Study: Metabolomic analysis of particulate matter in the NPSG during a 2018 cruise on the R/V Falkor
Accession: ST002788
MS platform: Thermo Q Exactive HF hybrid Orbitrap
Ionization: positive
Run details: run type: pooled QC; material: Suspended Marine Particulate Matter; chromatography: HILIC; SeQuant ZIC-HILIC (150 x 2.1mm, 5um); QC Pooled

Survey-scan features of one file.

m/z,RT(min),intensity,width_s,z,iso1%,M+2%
96.089,4.18,4.5e4,13,-,-,-
218.103,4.18,4.4e4,20,-,-,-
226.144,4.18,3.7e4,6,-,-,-
281.138,4.19,3.8e4,30,-,-,-
449.090,4.22,1.6e5,19,-,-,-
143.107,4.22,3.5e4,8,-,-,-
120.033,4.24,7.4e4,16,-,-,-
378.249,4.24,4.6e4,14,-,-,-
386.042,4.24,4.2e4,12,-,-,-
130.134,4.24,3.9e4,6,-,-,-
432.259,4.24,3.9e4,7,-,-,-
228.232,4.24,3.3e4,8,-,-,-
154.098,4.25,2.4e5,4,-,-,-
181.109,4.25,2.2e5,3,-,-,-
113.071,4.25,2.2e5,4,-,-,-
138.103,4.25,2.1e5,4,-,-,-
137.082,4.25,1.3e5,8,-,-,-
193.109,4.25,1.2e5,6,-,-,-
177.114,4.25,1.0e5,5,-,-,-
164.082,4.25,7.6e4,28,-,-,-
123.056,4.25,6.8e4,11,-,-,-
96.081,4.25,6.1e4,220,-,-,-
141.114,4.25,5.6e4,17,-,-,-
137.108,4.25,5.5e4,16,-,-,-
96.045,4.25,5.3e4,91,-,-,-
137.071,4.25,5.2e4,45,-,-,-
264.181,4.25,4.9e4,6,-,-,-
279.159,4.25,4.6e4,8,-,-,-
173.081,4.25,4.5e4,23,-,-,-
183.161,4.25,4.3e4,38,-,-,-
228.131,4.27,4.7e4,10,-,-,-
289.165,4.27,3.9e4,15,-,-,-
137.133,4.27,3.5e4,8,-,-,-
227.212,4.28,7.2e4,400,-,-,-
158.027,4.28,4.5e4,17,-,-,-
141.054,4.30,4.6e4,52,-,-,-
192.102,4.30,4.5e4,32,-,-,-
154.053,4.30,4.4e4,8,-,-,-
136.076,4.31,4.4e4,53,-,-,-
184.097,4.31,3.2e4,7,-,-,-
115.123,4.33,5.0e4,25,-,-,-
193.134,4.33,3.9e4,5,-,-,-
83.086,4.33,3.8e4,7,-,-,-
73.077,4.35,2.0e5,6,-,-,-
181.109,4.35,8.5e4,12,-,-,-
144.077,4.35,5.5e4,18,-,-,-
193.109,4.35,4.4e4,6,-,-,-
117.103,4.35,4.2e4,8,-,-,-
105.066,4.35,3.9e4,19,-,-,-
138.099,4.35,3.8e4,6,-,-,-
127.050,4.36,3.9e4,8,-,-,-
408.260,4.38,4.2e4,17,-,-,-
228.160,4.38,3.5e4,8,-,-,-
297.132,4.39,5.1e4,43,-,-,-
154.123,4.41,5.6e4,180,-,-,-
251.985,4.42,7.9e4,315,-,-,-
390.249,4.42,4.1e4,21,-,-,-
96.089,4.42,3.7e4,18,-,-,-
316.212,4.42,3.6e4,6,-,-,-
286.165,4.44,4.1e4,16,-,-,-
466.265,4.44,3.5e4,10,-,-,-
146.093,4.45,8.7e4,16,-,-,-
139.098,4.45,4.3e4,9,-,-,-
159.117,4.45,3.2e4,12,-,-,-
114.067,4.47,1.9e5,20,-,-,-
100.040,4.47,4.4e4,50,-,-,-
415.104,4.47,3.9e4,7,-,-,-
261.121,4.47,3.4e4,6,-,-,-
186.944,4.48,4.3e4,51,-,-,-
311.148,4.48,3.9e4,25,-,-,-
317.160,4.48,3.8e4,37,-,-,-
413.987,4.48,3.7e4,5,-,-,-
452.249,4.48,3.7e4,24,-,-,-
243.159,4.48,3.6e4,15,-,-,-
90.056,4.50,3.5e4,14,-,-,-
271.190,4.51,4.4e4,26,-,-,-
207.138,4.51,4.2e4,97,-,-,-
184.105,4.51,4.1e4,31,-,-,-
175.098,4.51,4.0e4,7,-,-,-
394.207,4.51,4.0e4,12,-,-,-
301.127,4.51,3.7e4,27,-,-,-
101.108,4.53,4.6e4,16,-,-,-
304.212,4.53,4.5e4,16,-,-,-
329.196,4.53,4.0e4,13,-,-,-
290.269,4.53,4.0e4,19,-,-,-
218.103,4.53,4.0e4,23,-,-,-
158.027,4.53,3.8e4,18,-,-,-
315.143,4.53,3.4e4,7,-,-,-
378.249,4.54,4.2e4,10,-,-,-
97.040,4.56,5.0e4,15,-,-,-
102.034,4.56,4.0e4,26,-,-,-
448.254,4.56,3.3e4,11,-,-,-
127.050,4.58,3.5e4,8,-,-,-
346.186,4.59,4.7e4,91,-,-,-
244.118,4.59,4.3e4,23,-,-,-
226.144,4.59,4.0e4,29,-,-,-
318.191,4.61,2.1e5,480,-,-,-
436.255,4.61,7.9e4,416,-,-,-
196.083,4.61,6.1e4,20,-,-,-
243.207,4.61,5.9e4,345,-,-,-
228.160,4.61,4.3e4,23,-,-,-
404.228,4.61,4.2e4,27,-,-,-
360.238,4.61,4.2e4,6,-,-,-
107.050,4.61,4.2e4,37,-,-,-
137.108,4.61,4.0e4,17,-,-,-
162.103,4.61,3.7e4,7,-,-,-
195.138,4.62,1.6e5,439,-,-,-
185.154,4.62,4.7e4,28,-,-,-
106.066,4.62,3.7e4,25,-,-,-
442.869,4.62,3.7e4,7,-,-,-
382.207,4.62,3.4e4,13,-,-,-
167.118,4.64,4.1e4,21,-,-,-
273.170,4.67,4.5e4,18,-,-,-
352.233,4.70,3.7e4,7,-,-,-
265.144,4.70,3.6e4,13,-,-,-
394.244,4.71,7.9e4,265,-,-,-
193.134,4.71,4.1e4,6,-,-,-
147.081,4.71,4.1e4,24,-,-,-
311.148,4.71,4.1e4,22,-,-,-
362.181,4.71,4.0e4,39,-,-,-
126.092,4.71,3.5e4,8,-,-,-
327.142,4.71,3.3e4,5,-,-,-
93.041,4.73,6.7e4,513,-,-,-
165.128,4.73,6.0e4,387,-,-,-
227.091,4.73,4.1e4,9,-,-,-
161.133,4.73,3.8e4,9,-,-,-
173.117,4.74,3.9e4,35,-,-,-
167.143,4.76,5.0e4,119,-,-,-
408.260,4.76,3.6e4,17,-,-,-
432.259,4.77,3.9e4,6,-,-,-
130.134,4.79,4.2e4,6,-,-,-
135.097,4.81,5.1e4,11,-,-,-
240.123,4.81,4.5e4,17,-,-,-
448.254,4.81,4.2e4,25,-,-,-
243.159,4.81,4.1e4,7,-,-,-
214.108,4.81,3.4e4,6,-,-,-
134.090,4.82,6.7e4,20,-,-,-
177.091,4.82,5.5e4,267,-,-,-
394.207,4.82,4.4e4,7,-,-,-
317.160,4.82,4.2e4,12,-,-,-
299.186,4.82,3.7e4,8,-,-,-
279.159,4.82,3.7e4,29,-,-,-
119.090,4.82,3.6e4,11,-,-,-
336.326,4.84,8.8e4,416,-,-,-
294.191,4.84,6.1e4,201,-,-,-
438.270,4.84,4.8e4,76,-,-,-
84.012,4.84,4.8e4,28,-,-,-
159.117,4.84,4.1e4,13,-,-,-
354.213,4.84,4.1e4,33,-,-,-
119.069,4.84,4.0e4,18,-,-,-
413.988,4.84,4.0e4,7,-,-,-
434.275,4.84,3.3e4,6,-,-,-
228.131,4.85,5.0e4,37,-,-,-
172.181,4.85,3.6e4,7,-,-,-
288.144,4.85,3.6e4,9,-,-,-
398.239,4.85,3.6e4,11,-,-,-
288.290,4.85,3.2e4,7,-,-,-
215.106,4.87,6.7e4,15,-,-,-
168.088,4.87,5.9e4,25,-,-,-
196.109,4.87,5.5e4,23,-,-,-
146.118,4.87,4.7e4,22,-,-,-
203.092,4.87,4.5e4,159,-,-,-
304.212,4.87,4.4e4,29,-,-,-
165.102,4.87,4.1e4,31,-,-,-
180.096,4.87,3.7e4,13,-,-,-
329.196,4.87,3.6e4,15,-,-,-
126.103,4.88,1.6e5,5,-,-,-
139.098,4.88,7.6e4,7,-,-,-
115.087,4.88,5.6e4,10,-,-,-
134.071,4.88,5.1e4,36,-,-,-
175.098,4.88,4.6e4,8,-,-,-
295.191,4.88,4.4e4,73,-,-,-
236.149,4.88,4.1e4,14,-,-,-
188.092,4.88,3.9e4,9,-,-,-
297.132,4.90,5.0e4,41,-,-,-
126.092,4.90,4.8e4,11,-,-,-
114.055,4.90,3.6e4,23,-,-,-
286.165,4.90,3.1e4,6,-,-,-
158.118,4.91,6.7e4,43,-,-,-
153.128,4.91,6.5e4,215,-,-,-
369.229,4.91,3.6e4,7,-,-,-
227.091,4.91,3.6e4,11,-,-,-
183.161,4.91,3.5e4,8,-,-,-
244.119,4.91,3.3e4,18,-,-,-
149.060,4.94,4.1e4,85,-,-,-
138.100,4.94,3.6e4,7,-,-,-
273.170,4.94,3.1e4,4,-,-,-
257.139,4.96,1.1e5,484,-,-,-
308.207,4.96,5.6e4,81,-,-,-
97.040,4.96,4.3e4,23,-,-,-
127.112,4.99,4.3e4,52,-,-,-
142.086,4.99,3.8e4,7,-,-,-
177.114,4.99,3.6e4,7,-,-,-
378.249,5.00,4.6e4,20,-,-,-
172.133,5.00,4.0e4,32,-,-,-
105.066,5.00,3.6e4,14,-,-,-
442.869,5.00,3.6e4,15,-,-,-
110.105,5.00,3.2e4,6,-,-,-
90.056,5.02,4.0e4,41,-,-,-
352.233,5.02,3.8e4,16,-,-,-
174.022,5.04,2.0e5,17,-,-,-
105.045,5.04,4.6e4,35,-,-,-
183.113,5.04,4.5e4,57,-,-,-
96.089,5.04,4.2e4,14,-,-,-
183.029,5.04,4.1e4,30,-,-,-
73.532,5.04,4.0e4,14,-,-,-
232.191,5.04,3.7e4,18,-,-,-
380.228,5.05,1.9e5,421,-,-,-
394.208,5.05,4.5e4,24,-,-,-
167.118,5.05,4.3e4,49,-,-,-
444.867,5.05,3.4e4,7,-,-,-
198.113,5.05,3.3e4,5,-,-,-
96.056,5.07,3.7e4,25,-,-,-
96.045,5.08,3.7e4,9,-,-,-
239.164,5.10,5.9e4,385,-,-,-
337.205,5.10,5.9e4,231,-,-,-
207.102,5.10,5.1e4,97,-,-,-
228.160,5.10,3.9e4,15,-,-,-
162.103,5.10,3.4e4,8,-,-,-
279.158,5.11,4.3e4,5,-,-,-
119.069,5.11,4.1e4,5,-,-,-
191.107,5.11,3.8e4,7,-,-,-
158.027,5.11,3.8e4,11,-,-,-
101.080,5.11,3.8e4,18,-,-,-
120.081,5.13,2.0e5,23,-,-,-
329.196,5.13,4.7e4,26,-,-,-
221.117,5.13,4.6e4,64,-,-,-
192.102,5.13,4.3e4,24,-,-,-
136.022,5.13,4.3e4,66,-,-,-
378.249,5.13,3.9e4,6,-,-,-
381.231,5.13,3.8e4,8,-,-,-
130.134,5.13,3.8e4,16,-,-,-
102.034,5.14,4.4e4,25,-,-,-
138.100,5.14,3.2e4,6,-,-,-
340.348,5.17,4.7e4,39,-,-,-
300.181,5.17,4.0e4,8,-,-,-
174.137,5.19,8.0e4,22,-,-,-
167.154,5.19,5.2e4,93,-,-,-
311.148,5.19,4.2e4,45,-,-,-
185.165,5.19,3.9e4,12,-,-,-
301.127,5.19,3.3e4,15,-,-,-
334.023,5.20,5.8e4,238,-,-,-
147.081,5.20,3.7e4,32,-,-,-
186.944,5.20,3.5e4,7,-,-,-
113.096,5.22,5.1e4,209,-,-,-
442.869,5.22,4.1e4,15,-,-,-
354.213,5.22,3.7e4,19,-,-,-
114.067,5.23,2.4e5,5,-,-,-
192.124,5.23,2.3e5,4,-,-,-
167.093,5.23,2.2e5,4,-,-,-
136.087,5.23,2.2e5,4,-,-,-
181.109,5.23,2.2e5,6,-,-,-
168.113,5.23,2.1e5,6,-,-,-
115.087,5.23,1.9e5,6,-,-,-
70.066,5.23,1.7e5,4,-,-,-
103.087,5.23,1.6e5,4,-,-,-
129.066,5.23,1.5e5,5,-,-,-
138.103,5.23,1.4e5,5,-,-,-
137.082,5.23,1.2e5,6,-,-,-
207.124,5.23,1.1e5,3,-,-,-
127.062,5.23,1.1e5,7,-,-,-
138.066,5.23,1.0e5,6,-,-,-
155.082,5.23,7.1e4,30,-,-,-
117.103,5.23,6.7e4,7,-,-,-
127.050,5.23,6.1e4,13,-,-,-
100.040,5.23,6.0e4,6,-,-,-
264.181,5.23,5.5e4,102,-,-,-
125.091,5.23,5.3e4,116,-,-,-
218.103,5.23,5.0e4,50,-,-,-
173.081,5.23,4.7e4,57,-,-,-
105.066,5.23,4.4e4,24,-,-,-
119.090,5.23,4.3e4,14,-,-,-
107.050,5.23,4.2e4,56,-,-,-
290.269,5.25,3.8e4,18,-,-,-
102.034,5.27,4.3e4,10,-,-,-
141.054,5.27,4.0e4,58,-,-,-
273.170,5.28,4.7e4,39,-,-,-
128.131,5.30,4.4e4,18,-,-,-
137.108,5.30,3.7e4,13,-,-,-
121.966,5.31,6.7e4,101,-,-,-
271.190,5.31,4.4e4,31,-,-,-
183.161,5.31,4.2e4,21,-,-,-
311.020,5.31,4.0e4,21,-,-,-
279.159,5.31,4.0e4,10,-,-,-
399.395,5.31,4.0e4,21,-,-,-
184.097,5.31,3.9e4,24,-,-,-
161.133,5.31,3.9e4,16,-,-,-
134.118,5.31,3.5e4,8,-,-,-
182.032,5.31,3.3e4,17,-,-,-
199.181,5.33,7.0e4,48,-,-,-
289.165,5.33,4.6e4,54,-,-,-
173.117,5.33,4.5e4,5,-,-,-
360.238,5.33,3.9e4,45,-,-,-
352.233,5.33,3.5e4,18,-,-,-
364.197,5.34,9.3e4,442,-,-,-
350.181,5.34,8.4e4,463,-,-,-
96.045,5.34,4.5e4,8,-,-,-
142.086,5.34,4.2e4,16,-,-,-
408.260,5.34,4.1e4,20,-,-,-
244.118,5.34,3.7e4,13,-,-,-
300.181,5.34,3.6e4,9,-,-,-
165.102,5.34,3.3e4,8,-,-,-
227.092,5.34,3.1e4,8,-,-,-
188.092,5.36,6.4e4,64,-,-,-
138.102,5.36,5.4e4,10,-,-,-
112.062,5.36,5.2e4,16,-,-,-
228.160,5.36,5.0e4,7,-,-,-
158.027,5.36,4.2e4,14,-,-,-
299.185,5.36,4.1e4,14,-,-,-
275.091,5.36,3.7e4,7,-,-,-
172.181,5.36,3.6e4,5,-,-,-
72.081,5.39,1.3e5,23,-,-,-
378.249,5.39,4.0e4,21,-,-,-
126.092,5.41,4.4e4,29,-,-,-
193.134,5.41,4.2e4,34,-,-,-
162.103,5.42,4.4e4,6,-,-,-
394.207,5.42,4.1e4,9,-,-,-
448.255,5.42,3.8e4,19,-,-,-
123.055,5.42,3.5e4,12,-,-,-
111.044,5.44,1.3e5,523,-,-,-
100.040,5.44,3.8e4,9,-,-,-
73.532,5.44,3.8e4,18,-,-,-
83.086,5.44,3.1e4,8,-,-,-
138.049,5.45,5.9e4,20,-,-,-
97.040,5.45,4.7e4,26,-,-,-
454.265,5.45,4.6e4,7,-,-,-
286.165,5.45,3.5e4,14,-,-,-
192.138,5.45,3.5e4,19,-,-,-
325.164,5.45,3.4e4,11,-,-,-
198.099,5.47,6.0e4,26,-,-,-
96.056,5.47,4.5e4,21,-,-,-
338.181,5.47,3.9e4,25,-,-,-
304.212,5.47,3.8e4,29,-,-,-
466.265,5.48,3.4e4,13,-,-,-
96.045,5.50,3.7e4,7,-,-,-
207.124,5.50,3.3e4,9,-,-,-
159.028,5.51,9.2e4,24,-,-,-
251.164,5.51,4.7e4,90,-,-,-
228.131,5.51,3.8e4,24,-,-,-
177.114,5.53,3.8e4,16,-,-,-
340.348,5.55,4.7e4,13,-,-,-
225.123,5.55,4.7e4,92,-,-,-
259.154,5.55,3.7e4,6,-,-,-
362.181,5.56,4.4e4,24,-,-,-
212.140,5.56,4.3e4,14,-,-,-
317.160,5.56,4.3e4,18,-,-,-
137.071,5.56,4.2e4,14,-,-,-
117.103,5.56,3.9e4,20,-,-,-
404.228,5.58,4.7e4,59,-,-,-
281.138,5.58,4.2e4,17,-,-,-
73.077,5.58,4.2e4,18,-,-,-
182.032,5.58,3.2e4,8,-,-,-
185.154,5.59,4.6e4,68,-,-,-
96.089,5.59,4.2e4,9,-,-,-
127.062,5.59,3.9e4,19,-,-,-
127.050,5.59,3.8e4,15,-,-,-
295.190,5.59,3.3e4,12,-,-,-
98.069,5.61,6.5e4,356,-,-,-
91.030,5.62,1.1e5,573,-,-,-
150.078,5.62,5.7e4,24,-,-,-
175.112,5.64,5.2e4,133,-,-,-
286.165,5.64,4.8e4,7,-,-,-
226.108,5.64,4.7e4,82,-,-,-
85.077,5.64,4.7e4,6,-,-,-
454.265,5.64,4.2e4,10,-,-,-
113.054,5.64,3.7e4,9,-,-,-
105.066,5.64,3.5e4,6,-,-,-
350.218,5.65,1.2e5,424,-,-,-
228.098,5.65,9.4e4,23,-,-,-
313.144,5.65,5.9e4,114,-,-,-
272.150,5.65,5.1e4,123,-,-,-
354.213,5.65,4.4e4,20,-,-,-
243.159,5.65,4.3e4,10,-,-,-
126.092,5.65,4.2e4,12,-,-,-
413.987,5.65,4.0e4,16,-,-,-
325.164,5.65,3.8e4,6,-,-,-
228.160,5.65,3.8e4,40,-,-,-
173.117,5.65,3.6e4,10,-,-,-
432.259,5.65,3.5e4,10,-,-,-
434.239,5.67,4.9e4,150,-,-,-
390.249,5.67,4.6e4,8,-,-,-
290.269,5.67,4.2e4,42,-,-,-
162.103,5.67,3.6e4,14,-,-,-
162.076,5.67,3.5e4,11,-,-,-
105.045,5.68,4.4e4,8,-,-,-
184.105,5.68,4.1e4,44,-,-,-
279.159,5.68,4.0e4,9,-,-,-
134.071,5.70,4.0e4,20,-,-,-
316.212,5.70,3.6e4,6,-,-,-
192.102,5.70,3.6e4,31,-,-,-
313.164,5.72,6.8e4,422,-,-,-
268.155,5.72,3.6e4,11,-,-,-
283.154,5.73,9.4e4,425,-,-,-
186.944,5.73,4.6e4,15,-,-,-
84.012,5.73,4.2e4,6,-,-,-
126.103,5.73,3.9e4,19,-,-,-
408.259,5.75,4.5e4,31,-,-,-
165.102,5.75,3.2e4,7,-,-,-
196.133,5.76,5.0e4,63,-,-,-
127.112,5.76,4.0e4,13,-,-,-
